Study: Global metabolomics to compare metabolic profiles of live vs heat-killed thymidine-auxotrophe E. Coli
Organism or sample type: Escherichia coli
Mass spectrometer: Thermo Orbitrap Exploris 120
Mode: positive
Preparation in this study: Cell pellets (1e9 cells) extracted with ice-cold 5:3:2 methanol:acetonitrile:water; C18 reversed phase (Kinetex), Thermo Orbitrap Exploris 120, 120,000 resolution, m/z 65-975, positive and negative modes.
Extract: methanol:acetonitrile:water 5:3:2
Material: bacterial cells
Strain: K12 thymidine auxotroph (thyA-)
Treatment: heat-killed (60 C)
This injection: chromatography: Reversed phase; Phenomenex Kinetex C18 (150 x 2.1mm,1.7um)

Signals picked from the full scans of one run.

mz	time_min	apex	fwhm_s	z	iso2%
185.983	1.93	3.7e4	9	-	-
387.274	1.94	6.2e5	2	1	-
405.285	1.94	4.2e5	2	1	-
186.131	1.94	1.2e5	10	-	-
369.264	1.94	7.7e4	2	-	-
230.106	1.94	5.1e4	2	-	-
157.159	1.94	5.0e4	2	-	-
251.619	1.94	4.4e4	1	-	-
449.266	1.94	4.3e4	8	-	-
365.193	1.94	4.2e4	5	-	-
362.217	1.94	4.2e4	5	-	-
250.619	1.94	3.9e4	2	-	-
422.311	1.94	2.4e5	2	1	-
174.957	1.94	1.2e5	11	-	-
450.343	1.94	6.6e4	2	-	-
205.017	1.94	5.7e4	11	-	-
272.258	1.94	4.8e4	2	-	-
224.992	1.94	4.3e4	12	-	-
288.253	1.94	3.9e4	2	-	-
119.528	1.95	5.4e4	8	-	-
285.290	1.95	3.7e4	2	-	-
293.211	1.95	3.5e4	7	-	-
245.211	1.95	1.7e5	4	-	-
186.222	1.95	1.4e5	2	-	-
199.130	1.95	9.3e4	2	-	-
331.260	1.95	9.1e4	1	-	-
273.110	1.95	7.3e4	2	-	-
219.195	1.95	6.5e4	2	-	-
311.221	1.95	4.7e4	7	-	-
340.293	1.95	4.5e4	11	-	-
181.122	1.95	3.5e4	10	-	-
511.303	1.96	3.5e5	10	1	-
493.293	1.96	1.7e5	8	1	-
288.290	1.96	9.7e4	2	-	-
267.193	1.96	8.9e4	4	-	-
385.317	1.96	8.1e4	1	-	-
529.252	1.96	3.8e4	6	-	-
215.983	1.96	3.7e4	9	-	-
343.296	1.96	3.5e5	2	1	-
227.201	1.96	2.3e5	4	1	-
237.146	1.96	4.9e4	3	-	-
365.278	1.96	3.8e4	2	-	-
324.270	1.96	3.6e4	2	-	-
197.154	1.97	8.9e4	6	-	-
215.164	1.97	8.3e4	2	-	-
401.159	1.97	4.6e4	2	-	-
423.141	1.97	3.8e4	2	-	-
533.285	1.97	2.1e5	7	1	-
236.162	1.97	8.3e4	2	-	-
334.186	1.97	4.3e4	2	-	-
339.142	1.97	3.5e4	2	-	-
371.316	1.97	3.5e5	13	-	-
216.141	1.97	1.9e5	11	-	-
507.269	1.97	1.0e5	10	1	-
214.180	1.97	1.0e5	2	-	-
398.230	1.97	7.8e4	3	-	-
411.178	1.97	5.5e4	2	-	-
205.122	1.97	4.6e4	5	-	-
227.164	1.98	7.5e4	2	-	-
442.338	1.98	4.9e4	2	-	-
415.194	1.98	4.9e4	2	-	-
410.239	1.98	4.4e4	2	-	-
346.259	1.98	3.8e4	6	-	-
164.115	1.98	3.7e4	2	-	-
393.298	1.99	4.3e5	7	1	-
277.128	1.99	1.4e5	1	-	-
375.212	1.99	1.4e5	2	-	-
213.600	1.99	1.1e5	2	-	-
281.248	1.99	6.9e4	8	-	-
426.170	1.99	5.5e4	2	-	-
369.225	1.99	4.9e4	4	-	-
235.114	1.99	4.5e4	2	-	-
398.328	1.99	4.4e4	5	-	-
337.235	1.99	4.4e4	3	-	-
381.188	1.99	4.3e4	3	-	-
349.198	1.99	3.6e4	2	-	-
421.144	1.99	3.5e4	1	-	-
313.237	1.99	5.9e5	2	1	-
299.110	1.99	3.7e5	1	-	-
381.167	1.99	2.9e5	1	1	-
359.185	1.99	2.4e5	4	1	-
322.186	1.99	1.1e5	2	-	-
327.141	1.99	9.9e4	2	-	-
450.342	1.99	8.8e4	1	-	-
348.274	1.99	8.2e4	2	-	-
411.188	1.99	7.9e4	2	-	-
277.216	1.99	7.7e4	3	-	-
351.214	1.99	6.9e4	6	-	-
234.114	1.99	5.4e4	2	-	-
203.091	1.99	5.0e4	2	-	-
214.601	1.99	4.9e4	2	-	-
426.194	1.99	4.6e4	2	-	-
433.170	1.99	4.6e4	2	-	-
428.194	1.99	4.6e4	1	-	-
443.126	1.99	4.4e4	1	-	-
511.187	1.99	4.2e4	2	-	-
341.157	1.99	3.6e4	2	-	-
302.305	2.00	2.0e5	2	-	-
90.008	2.00	9.6e4	2	-	-
235.131	2.00	4.5e4	2	-	-
